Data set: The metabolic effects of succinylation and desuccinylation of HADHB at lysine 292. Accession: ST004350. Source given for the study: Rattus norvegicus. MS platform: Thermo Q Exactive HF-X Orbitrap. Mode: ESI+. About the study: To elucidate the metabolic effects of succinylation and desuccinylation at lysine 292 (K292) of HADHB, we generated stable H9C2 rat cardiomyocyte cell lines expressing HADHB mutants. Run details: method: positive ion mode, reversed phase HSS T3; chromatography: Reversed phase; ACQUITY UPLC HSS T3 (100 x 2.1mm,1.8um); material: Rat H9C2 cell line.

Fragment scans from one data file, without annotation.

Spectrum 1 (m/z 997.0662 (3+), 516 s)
1364.117 (307), 933.331 (307), 359.881 (228), 359.033 (443), 355.071 (385), 326.451 (278), 301.050 (881), 299.063 (333), 233.175 (999), 231.159 (320), 220.103 (225)

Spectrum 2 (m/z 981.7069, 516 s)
981.695 (999), 360.028 (66), 359.025 (140), 301.055 (120), 300.060 (150), 299.064 (201), 285.010 (134), 239.096 (128), 225.043 (165), 221.084 (70), 167.055 (191), 149.046 (141), 91.058 (326), 73.048 (321)

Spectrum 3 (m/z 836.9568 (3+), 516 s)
475.000 (156), 429.089 (207), 418.994 (377), 359.025 (586), 356.071 (264), 355.070 (999), 344.977 (233), 301.022 (202), 300.065 (160), 299.063 (714), 285.010 (456), 225.042 (450), 223.062 (363), 184.072 (442)

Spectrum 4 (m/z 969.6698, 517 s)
969.683 (999), 775.604 (39), 406.792 (32), 301.033 (100), 94.073 (28)

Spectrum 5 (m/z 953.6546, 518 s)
953.654 (999), 301.055 (237), 301.016 (266), 259.245 (158), 221.915 (124), 184.073 (135), 160.808 (111), 148.058 (106), 95.086 (149), 89.060 (143)

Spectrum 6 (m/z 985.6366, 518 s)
708.284 (319), 301.033 (999), 163.897 (267), 149.165 (296)

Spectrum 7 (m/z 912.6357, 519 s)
912.629 (999), 750.580 (279), 533.450 (84), 463.221 (70), 429.892 (74), 414.755 (97), 301.044 (253), 301.010 (80), 225.962 (67), 104.108 (97), 103.880 (77), 94.927 (72), 91.058 (147), 73.048 (88)

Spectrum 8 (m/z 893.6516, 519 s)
893.656 (999), 783.855 (34), 702.672 (31), 694.290 (33), 439.890 (28), 301.039 (104), 265.272 (38), 238.095 (28), 184.073 (35), 75.914 (25)

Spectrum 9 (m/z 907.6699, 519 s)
907.677 (999), 301.033 (256), 184.073 (181), 90.972 (73), 86.097 (112), 71.086 (93)

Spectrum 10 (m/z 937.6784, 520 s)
301.050 (999), 116.046 (298), 71.086 (453)

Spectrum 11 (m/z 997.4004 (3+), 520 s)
1483.485 (512), 317.496 (368), 301.050 (999), 301.011 (469), 262.657 (391), 233.175 (800), 225.686 (416)

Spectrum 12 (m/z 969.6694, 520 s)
969.683 (999), 967.870 (28), 301.022 (62), 85.101 (26), 81.070 (25)

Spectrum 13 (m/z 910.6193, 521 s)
910.620 (999), 301.027 (485), 184.073 (239), 134.830 (144), 129.149 (132), 104.108 (328), 71.086 (160)

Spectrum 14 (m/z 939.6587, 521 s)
939.668 (999), 770.711 (9), 704.656 (9), 654.258 (9), 301.027 (31), 234.928 (9), 234.905 (12), 117.090 (13), 71.086 (11)

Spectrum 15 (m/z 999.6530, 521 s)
853.587 (368), 795.551 (391), 687.854 (361), 679.450 (488), 359.025 (409), 303.680 (364), 301.022 (999), 299.063 (439), 285.010 (516), 117.092 (646), 115.075 (651), 91.057 (664), 81.016 (353), 73.047 (595)

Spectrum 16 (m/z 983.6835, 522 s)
983.674 (999), 820.879 (6), 755.483 (5), 721.956 (5), 639.390 (6), 523.307 (7), 245.910 (13), 89.061 (6), 73.048 (6), 71.086 (5)

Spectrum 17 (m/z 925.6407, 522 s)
925.638 (999), 590.030 (41), 359.033 (43), 355.071 (116), 301.050 (126), 299.063 (93), 285.010 (105), 225.043 (56), 184.073 (50), 167.057 (43), 95.086 (44), 91.058 (110), 81.070 (59), 73.048 (115)

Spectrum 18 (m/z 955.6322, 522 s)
955.645 (999), 491.031 (50), 358.989 (43), 334.394 (45), 301.033 (162), 219.176 (47), 89.061 (58)

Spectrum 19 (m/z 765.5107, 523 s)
765.503 (999), 301.050 (196), 301.010 (95), 300.065 (102), 299.063 (78), 287.004 (76), 225.043 (118), 184.073 (220), 125.001 (75), 91.058 (143), 89.061 (80), 86.097 (119), 73.048 (135), 59.050 (170)

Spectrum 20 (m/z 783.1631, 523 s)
393.301 (22), 185.077 (34), 184.073 (999), 124.999 (142), 86.097 (240), 73.048 (21), 60.082 (48)

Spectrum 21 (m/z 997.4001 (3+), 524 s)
1913.272 (205), 1485.388 (224), 1484.467 (322), 1484.037 (526), 1483.546 (631), 1382.804 (281), 1189.665 (570), 1156.839 (375), 1133.338 (248), 939.670 (999), 465.240 (408), 329.242 (311), 301.039 (562), 286.988 (874)

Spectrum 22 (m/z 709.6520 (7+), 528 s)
3299.733 (999), 3225.321 (993), 1574.509 (901), 553.396 (802), 358.996 (870)

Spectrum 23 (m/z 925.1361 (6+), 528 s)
1381.370 (311), 720.418 (323), 519.727 (292), 499.359 (999), 479.184 (311)

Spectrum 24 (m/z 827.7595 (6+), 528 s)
3379.490 (999), 1434.555 (919), 1060.053 (911), 473.736 (917), 347.564 (790)

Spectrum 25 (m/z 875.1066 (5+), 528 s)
2246.079 (280), 599.497 (393), 374.844 (261), 367.195 (273), 341.306 (271), 301.027 (999)

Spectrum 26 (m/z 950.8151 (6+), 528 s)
5587.945 (245), 3755.088 (216), 1950.275 (206), 1136.169 (195), 897.483 (175), 525.367 (999), 524.350 (233)

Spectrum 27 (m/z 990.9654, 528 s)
937.478 (653), 781.411 (999), 756.376 (864), 756.152 (659), 646.284 (588), 444.230 (870), 432.198 (512), 426.213 (626)

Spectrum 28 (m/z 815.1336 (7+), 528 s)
4575.414 (906), 3560.669 (999), 1760.946 (945)

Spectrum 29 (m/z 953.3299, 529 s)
625.057 (462), 527.379 (430), 526.379 (999), 525.370 (704), 499.875 (473), 449.483 (440)

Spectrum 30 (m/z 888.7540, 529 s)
724.441 (785), 628.527 (999)

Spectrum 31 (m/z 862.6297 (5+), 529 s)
3317.712 (433), 2065.541 (432), 1720.562 (426), 1568.756 (470), 1172.541 (426), 917.467 (490), 520.504 (999), 470.794 (385), 301.044 (884)

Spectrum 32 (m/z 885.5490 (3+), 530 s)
1331.036 (288), 700.538 (257), 630.885 (256), 399.202 (260), 392.189 (259), 301.050 (665), 301.011 (266), 201.122 (300), 187.108 (274), 184.073 (999), 183.149 (238)

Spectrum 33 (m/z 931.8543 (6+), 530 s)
1286.667 (817), 1270.083 (656), 1164.565 (690), 858.454 (678), 796.396 (646), 756.376 (745), 756.130 (830), 755.885 (697), 745.376 (827), 732.376 (713), 608.307 (810), 444.230 (999), 426.213 (779), 384.152 (681)

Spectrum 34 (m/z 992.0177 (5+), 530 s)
1221.568 (557), 1148.562 (471), 858.454 (473), 780.661 (482), 756.644 (635), 756.376 (999), 756.130 (845), 749.368 (483), 731.377 (619), 543.306 (658), 444.230 (665), 426.213 (586), 373.190 (633), 342.154 (729)

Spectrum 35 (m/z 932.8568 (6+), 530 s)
858.454 (556), 781.153 (532), 780.895 (477), 756.376 (890), 756.130 (734), 755.885 (547), 745.398 (535), 731.377 (539), 608.806 (697), 608.307 (776), 543.293 (562), 501.293 (488), 444.220 (999), 426.213 (605)

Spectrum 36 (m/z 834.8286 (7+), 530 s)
1082.523 (495), 756.398 (745), 755.885 (574), 745.376 (669), 700.359 (579), 651.536 (477), 649.524 (823), 614.375 (426), 608.822 (466), 608.323 (489), 543.293 (467), 520.249 (526), 444.230 (999), 426.213 (614)

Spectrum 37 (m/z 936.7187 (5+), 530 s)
4579.736 (977), 4031.289 (996), 1288.552 (905), 1230.091 (999), 1070.353 (801), 828.455 (801), 410.955 (665), 373.190 (935)

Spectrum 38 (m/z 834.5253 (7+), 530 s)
1345.700 (408), 1259.604 (389), 1165.547 (458), 813.407 (525), 796.371 (481), 756.376 (756), 756.152 (662), 755.885 (392), 745.376 (526), 649.506 (873), 646.302 (579), 608.307 (412), 444.230 (999), 426.213 (643)

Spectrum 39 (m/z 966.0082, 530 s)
793.172 (999), 721.707 (767), 684.286 (918)

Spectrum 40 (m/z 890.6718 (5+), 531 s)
2586.474 (472), 1378.069 (536), 1216.223 (667), 763.844 (475), 703.353 (384), 626.906 (447), 383.168 (999), 341.306 (539), 305.822 (426)

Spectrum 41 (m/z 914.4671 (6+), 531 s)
2381.619 (926), 1986.175 (965), 1369.922 (999), 1029.000 (812), 665.320 (776), 599.702 (690), 408.276 (683)

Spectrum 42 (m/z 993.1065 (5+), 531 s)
1558.337 (912), 1446.647 (892), 1271.688 (878), 1243.727 (951), 1151.577 (874), 1026.842 (778), 802.388 (915), 779.375 (702), 756.152 (999), 707.112 (748), 677.288 (808), 444.220 (775), 426.213 (808), 342.154 (814)

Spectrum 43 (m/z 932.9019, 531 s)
858.454 (656), 796.371 (501), 756.376 (812), 756.130 (727), 755.884 (597), 747.368 (415), 745.398 (541), 731.632 (416), 731.377 (507), 707.355 (419), 608.307 (490), 543.293 (536), 444.231 (907), 426.212 (999)

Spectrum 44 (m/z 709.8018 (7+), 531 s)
2234.241 (947), 2125.991 (999), 1982.948 (844), 1550.442 (900), 737.724 (743)

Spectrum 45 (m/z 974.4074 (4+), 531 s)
3123.014 (265), 1730.179 (259), 1247.597 (226), 881.114 (246), 548.358 (220), 547.355 (999), 301.027 (448)

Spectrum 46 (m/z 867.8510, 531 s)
856.997 (999), 565.946 (831), 423.786 (854)

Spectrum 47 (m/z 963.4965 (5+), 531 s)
3527.150 (999), 2875.037 (972), 1861.176 (956), 679.393 (825), 593.104 (853), 476.940 (725), 418.222 (791), 412.398 (876)

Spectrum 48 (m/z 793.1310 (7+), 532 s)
1222.531 (426), 1220.514 (384), 1106.505 (397), 1062.502 (389), 882.464 (442), 858.454 (426), 756.398 (498), 745.376 (363), 613.330 (376), 608.822 (421), 608.323 (490), 471.255 (356), 444.227 (999), 426.222 (636)

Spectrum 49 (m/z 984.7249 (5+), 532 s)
901.218 (994), 870.596 (927), 669.094 (996), 658.628 (999)

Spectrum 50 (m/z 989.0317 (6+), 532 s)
1434.205 (691), 1289.595 (697), 1212.090 (985), 1173.576 (999), 1092.571 (743), 611.330 (678)

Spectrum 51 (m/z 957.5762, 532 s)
897.166 (965), 717.438 (999), 648.353 (838), 547.422 (811)

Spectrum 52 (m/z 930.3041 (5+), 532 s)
4479.922 (999), 1502.246 (861), 1501.809 (900), 1238.564 (906), 1039.461 (948), 1024.338 (796), 694.349 (862), 632.504 (854)

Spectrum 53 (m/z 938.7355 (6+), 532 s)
1830.529 (999), 1339.626 (978), 1320.722 (921), 1303.629 (945), 1171.593 (860)

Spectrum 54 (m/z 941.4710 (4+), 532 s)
2344.381 (274), 1942.716 (335), 424.320 (257), 404.084 (306), 359.164 (624), 342.154 (324), 324.146 (274), 301.027 (999), 266.123 (349)

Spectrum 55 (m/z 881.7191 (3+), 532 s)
444.229 (430), 342.152 (450), 324.145 (453), 254.150 (482), 240.134 (504), 237.137 (546), 235.118 (999), 231.125 (745), 225.098 (447), 201.122 (466), 197.128 (877), 195.088 (549), 186.125 (868), 186.086 (851)

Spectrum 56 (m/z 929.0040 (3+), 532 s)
533.768 (276), 429.997 (326), 301.033 (999), 272.123 (335), 240.135 (295), 235.118 (557), 226.119 (608), 222.870 (349), 201.125 (348), 197.129 (317), 195.112 (504)

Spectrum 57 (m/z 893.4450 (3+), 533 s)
1624.494 (453), 1020.513 (464), 937.231 (377), 335.176 (374), 301.050 (999), 288.203 (371), 249.099 (465), 235.118 (371), 226.119 (422), 199.107 (455), 198.271 (362), 186.122 (402), 184.073 (793)

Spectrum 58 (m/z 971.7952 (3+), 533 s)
1987.791 (325), 969.619 (328), 924.457 (313), 881.114 (340), 301.039 (999), 240.135 (455), 235.122 (292), 226.119 (401)

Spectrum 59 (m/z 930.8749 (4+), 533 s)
3235.175 (429), 3203.021 (383), 1417.674 (418), 1262.200 (433), 1186.061 (353), 910.437 (355), 739.405 (304), 628.358 (447), 546.241 (316), 435.145 (323), 396.171 (331), 301.044 (999)

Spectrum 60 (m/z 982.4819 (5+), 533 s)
1281.038 (999), 1100.798 (937), 851.156 (775), 802.852 (780), 526.496 (865), 422.403 (795)
